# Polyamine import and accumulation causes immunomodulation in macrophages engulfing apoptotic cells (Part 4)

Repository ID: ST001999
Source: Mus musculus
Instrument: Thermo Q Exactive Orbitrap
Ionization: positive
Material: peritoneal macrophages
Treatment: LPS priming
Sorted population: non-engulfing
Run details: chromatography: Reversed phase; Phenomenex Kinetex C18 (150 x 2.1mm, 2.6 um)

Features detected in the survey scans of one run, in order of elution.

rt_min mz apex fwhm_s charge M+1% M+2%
1.27 148.097 4.2e4 2 - - -
1.27 157.974 3.9e4 2 - - -
1.27 187.096 4.1e4 4 - - -
1.28 217.154 4.8e4 8 - - -
1.28 183.138 7.4e4 59 - - -
1.28 69.071 5.4e4 48 - - -
1.28 370.999 5.3e4 7 - - -
1.28 159.102 5.2e4 19 - - -
1.28 97.029 5.0e4 11 - - -
1.28 144.138 4.7e4 8 - - -
1.28 142.061 4.6e4 3 - - -
1.28 224.011 4.5e4 7 - - -
1.28 151.087 3.7e4 2 - - -
1.29 176.972 4.5e5 47 - - -
1.29 101.528 1.1e5 26 - - -
1.29 130.098 7.7e4 55 - - -
1.29 155.974 6.9e4 53 - - -
1.29 131.534 6.8e4 29 - - -
1.29 129.055 6.2e4 34 - - -
1.29 113.035 5.5e4 14 - - -
1.29 85.060 5.3e4 19 - - -
1.29 109.516 5.0e4 5 - - -
1.29 197.117 5.0e4 3 - - -
1.29 131.070 4.2e4 4 - - -
1.29 303.883 4.1e4 3 - - -
1.29 135.970 3.9e4 5 - - -
1.29 99.056 1.3e6 57 - - -
1.29 344.013 6.4e5 28 1 13 -
1.29 349.017 4.5e5 27 - - -
1.29 235.092 4.0e5 22 - - -
1.29 175.031 2.7e5 16 - - -
1.29 111.541 2.3e5 18 - - -
1.29 488.998 1.8e5 22 - - -
1.29 293.083 1.4e5 18 - - -
1.29 293.114 1.4e5 20 - - -
1.29 120.981 1.3e5 39 - - -
1.29 130.008 1.1e5 41 - - -
1.29 353.026 9.0e4 28 - - -
1.29 708.037 7.9e4 14 - - -
1.29 373.015 6.0e4 11 - - -
1.29 176.055 5.9e4 27 - - -
1.29 156.065 5.6e4 19 - - -
1.29 156.077 4.2e4 1 - - -
1.29 447.971 3.9e4 2 - - -
1.30 355.024 2.2e5 34 - - -
1.30 102.971 1.6e5 47 - - -
1.30 126.055 1.1e5 71 - - -
1.30 391.283 9.2e4 61 - - -
1.30 486.960 8.7e4 32 - - -
1.30 317.055 8.4e4 21 - - -
1.30 127.050 7.8e4 60 - - -
1.30 128.019 7.2e4 44 - - -
1.30 132.004 4.8e4 8 - - -
1.30 153.077 4.5e4 5 - - -
1.30 353.044 3.8e4 3 - - -
1.31 193.973 1.0e5 41 - - -
1.31 176.013 7.9e4 42 - - -
1.31 111.538 4.4e4 2 - - -
1.32 293.119 6.1e4 8 - - -
1.32 638.099 2.0e5 17 - - -
1.33 79.520 3.7e4 2 - - -
1.33 152.071 4.2e4 5 - - -
1.33 173.128 3.9e4 6 - - -
1.34 113.036 6.0e4 2 - - -
1.34 303.921 4.7e4 10 - - -
1.35 129.066 1.6e5 63 - - -
1.35 130.966 1.5e5 49 - - -
1.35 107.529 7.6e4 32 - - -
1.35 335.018 6.8e4 35 - - -
1.35 175.108 4.7e4 4 - - -
1.35 191.001 4.2e4 4 - - -
1.35 337.014 5.6e5 35 1 14 -
1.35 84.081 3.9e5 67 - - -
1.35 148.977 2.6e5 46 - - -
1.35 104.529 1.0e5 28 - - -
1.35 317.084 9.4e4 15 - - -
1.35 336.017 6.4e4 33 - - -
1.35 73.274 4.9e4 14 - - -
1.35 142.061 4.8e4 4 - - -
1.35 86.024 4.3e4 8 - - -
1.35 212.011 3.7e4 3 - - -
1.36 99.014 1.5e5 2 - - -
1.36 331.044 4.6e5 21 - - -
1.36 354.040 3.8e5 34 1 15 -
1.36 88.040 3.8e5 64 - - -
1.36 177.007 3.6e5 43 - - -
1.36 160.060 2.9e5 22 - - -
1.36 124.051 2.7e5 72 - - -
1.36 185.023 2.3e5 42 - - -
1.36 151.035 2.2e5 49 - - -
1.36 337.061 1.9e5 30 - - -
1.36 189.087 1.8e5 20 - - -
1.36 351.012 1.7e5 26 - - -
1.36 162.007 1.7e5 31 - - -
1.36 116.037 1.5e5 31 - - -
1.36 120.024 1.5e5 19 - - -
1.36 247.092 1.2e5 15 - - -
1.36 250.147 8.5e4 61 - - -
1.36 91.025 7.9e4 40 - - -
1.36 204.966 7.7e4 39 - - -
